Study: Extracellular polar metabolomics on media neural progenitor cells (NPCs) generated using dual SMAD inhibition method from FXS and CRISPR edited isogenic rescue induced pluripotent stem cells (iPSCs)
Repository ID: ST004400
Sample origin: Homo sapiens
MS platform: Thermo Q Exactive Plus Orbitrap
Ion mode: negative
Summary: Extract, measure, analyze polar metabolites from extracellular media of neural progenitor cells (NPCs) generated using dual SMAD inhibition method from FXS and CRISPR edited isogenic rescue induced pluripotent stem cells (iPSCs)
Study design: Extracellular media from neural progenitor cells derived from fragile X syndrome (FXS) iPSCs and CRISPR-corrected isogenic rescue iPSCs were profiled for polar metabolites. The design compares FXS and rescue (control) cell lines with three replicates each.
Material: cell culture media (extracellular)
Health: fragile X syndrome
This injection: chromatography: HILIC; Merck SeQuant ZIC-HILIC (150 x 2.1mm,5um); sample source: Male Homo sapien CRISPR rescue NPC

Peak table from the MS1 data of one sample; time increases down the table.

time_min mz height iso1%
13.31 147.067 3.7e5 -
13.31 108.019 3.7e5 -
13.31 124.050 3.6e5 -
13.31 162.066 3.3e5 -
13.31 119.024 2.8e5 -
13.31 187.062 2.6e5 -
13.31 146.035 2.5e5 -
13.31 144.056 2.4e5 -
13.31 177.077 2.3e5 -
13.31 158.046 2.1e5 -
13.31 146.071 2.0e5 -
13.31 214.073 1.9e5 -
13.31 116.024 1.9e5 -
13.31 94.003 1.8e5 -
13.31 123.019 1.6e5 -
13.31 138.066 1.6e5 -
13.31 120.019 1.5e5 -
13.31 174.066 1.4e5 -
13.31 191.057 1.4e5 -
13.31 225.089 1.4e5 -
13.31 161.082 1.4e5 -
13.31 205.072 1.3e5 -
13.31 89.013 1.3e5 -
13.31 200.057 1.3e5 -
13.31 213.089 1.2e5 -
13.31 156.056 1.2e5 -
13.31 140.045 1.2e5 -
13.31 203.093 1.2e5 -
13.31 132.019 1.1e5 -
13.31 133.059 1.1e5 -
13.31 96.055 1.1e5 -
13.31 151.061 1.1e5 -
13.31 178.061 1.0e5 -
13.31 211.073 1.0e5 -
13.31 191.093 1.0e5 -
13.31 142.040 1.0e5 -
13.31 203.057 1.0e5 -
13.31 212.094 1.0e5 -
13.31 135.066 9.7e4 -
13.31 158.071 9.3e4 -
13.31 149.035 9.1e4 -
13.31 172.051 8.8e4 -
13.31 177.041 8.1e4 -
13.31 199.073 8.1e4 -
13.31 190.062 8.0e4 -
13.31 185.046 7.9e4 -
13.31 213.078 7.5e4 -
13.31 170.046 7.4e4 -
13.31 165.066 7.3e4 -
13.31 98.035 6.9e4 -
13.31 155.045 6.8e4 -
13.31 153.030 6.8e4 -
13.31 192.911 6.4e4 -
13.31 104.024 6.3e4 -
13.31 97.003 6.3e4 -
13.31 100.003 6.2e4 -
13.31 181.050 6.1e4 -
13.31 109.003 5.9e4 -
13.33 186.078 3.5e5 -
13.33 138.030 1.3e5 -
13.33 162.077 1.2e5 -
13.33 158.035 1.2e5 -
13.33 204.088 8.1e4 -
13.33 176.082 7.6e4 -
13.33 162.030 7.6e4 -
13.33 217.072 6.6e4 -
13.33 149.054 6.3e4 -
13.36 131.044 6.3e4 -
13.38 172.965 1.1e5 -
13.43 94.003 1.6e5 -
13.43 98.035 7.3e4 -
13.43 126.019 6.4e4 -
13.43 150.041 6.4e4 -
13.43 137.046 6.3e4 -
13.45 310.902 7.1e5 -
13.45 158.071 6.4e4 -
13.48 94.976 1.4e5 -
13.50 172.951 1.1e5 -
13.50 153.055 7.2e4 -
13.52 114.932 1.2e5 -
13.55 293.891 2.0e5 -
13.58 294.888 1.4e5 -
13.60 311.902 1.6e5 6
13.62 152.970 6.4e4 -
13.64 172.950 1.0e5 -
13.67 74.992 3.1e5 -
13.67 370.869 2.0e5 -
13.67 312.899 1.1e5 -
13.67 172.950 1.0e5 -
13.67 134.972 5.8e4 -
13.69 137.046 9.2e4 -
13.69 141.066 7.8e4 -
13.69 84.019 7.0e4 -
13.69 203.093 6.8e4 -
13.69 212.057 6.5e4 -
13.69 152.071 6.3e4 -
13.69 218.068 6.0e4 -
13.69 180.077 5.9e4 -
13.69 215.093 5.9e4 -
13.69 217.072 5.8e4 -
13.77 111.044 6.5e4 -
13.77 238.987 1.2e5 -
13.79 122.975 7.4e4 -
13.81 286.912 2.5e5 -
13.81 288.909 1.1e5 -
13.81 110.975 9.3e4 -
13.84 158.071 6.7e4 -
13.86 172.051 7.5e4 -
13.86 190.062 6.4e4 -
13.86 155.035 6.2e4 -
13.89 76.990 6.2e4 -
13.91 133.051 5.7e5 -
13.91 74.992 3.0e5 -
13.91 151.061 9.6e4 -
13.91 153.030 7.5e4 -
13.91 98.035 7.2e4 -
13.91 126.019 6.6e4 -
13.91 149.054 6.0e4 -
13.91 93.045 5.8e4 -
13.94 364.890 6.2e4 -
14.01 325.185 4.3e5 -
14.03 194.939 1.4e5 -
14.03 172.949 9.9e4 -
14.05 94.003 2.1e5 -
14.05 155.035 7.2e4 -
14.05 212.937 6.0e4 -
14.08 203.093 1.1e5 -
14.08 118.021 6.2e4 -
14.10 210.931 2.6e5 -
14.10 172.965 7.2e4 -
14.10 76.990 6.7e4 -
14.10 102.026 6.3e4 -
14.13 89.013 1.3e5 -
14.13 622.825 7.3e4 -
14.15 133.050 5.1e5 -
14.15 200.057 1.3e5 -
14.15 134.071 1.3e5 -
14.15 146.054 1.2e5 -
14.15 211.073 1.0e5 -
14.15 137.046 1.0e5 -
14.15 158.071 1.0e5 -
14.15 162.030 9.5e4 -
14.15 172.051 8.5e4 -
14.15 100.003 7.9e4 -
14.15 218.068 6.9e4 -
14.15 212.057 6.7e4 -
14.15 188.093 6.2e4 -
14.15 115.050 6.2e4 -
14.15 78.958 6.1e4 -
14.18 135.030 1.4e5 -
14.18 94.976 1.2e5 -
14.18 110.043 1.2e5 -
14.18 76.003 9.7e4 -
14.18 79.029 9.0e4 -
14.18 84.019 8.6e4 -
14.18 94.040 8.1e4 -
14.18 104.024 7.1e4 -
14.18 126.030 6.1e4 -
14.18 192.077 6.1e4 -
14.18 75.993 6.0e4 -
14.18 149.054 5.9e4 -
14.20 134.959 8.0e4 -
14.22 94.950 6.0e4 -
14.25 94.976 1.1e5 -
14.25 96.044 7.8e4 -
14.27 133.050 4.8e5 -
14.27 156.056 1.3e5 -
14.27 135.029 1.3e5 -
14.27 97.003 7.5e4 -
14.27 117.045 6.8e4 -
14.34 133.050 5.7e5 -
14.34 265.148 1.4e5 -
14.34 135.030 1.3e5 -
14.34 217.073 8.2e4 -
14.34 219.088 6.9e4 -
14.34 116.906 5.9e4 -
14.37 208.934 6.6e5 -
14.37 147.030 1.2e5 -
14.37 135.011 7.9e4 -
14.39 172.951 7.7e4 -
14.42 133.050 4.5e5 -
14.42 119.060 1.2e5 -
14.42 172.950 7.3e4 -
14.42 118.004 6.3e4 -
14.44 165.077 9.4e4 -
14.44 94.983 8.4e4 -
14.44 134.041 6.2e4 -
14.44 94.971 6.0e4 -
14.44 215.093 5.8e4 -
14.46 135.029 1.3e5 -
14.51 135.030 1.2e5 -
14.51 220.084 6.6e4 -
14.54 182.046 7.2e4 -
14.54 218.068 6.0e4 -
14.56 133.050 4.4e5 -
14.56 158.035 1.2e5 -
14.61 139.003 6.2e4 -
14.63 297.153 1.9e5 -
14.66 135.029 1.3e5 -
14.66 118.021 7.2e4 -
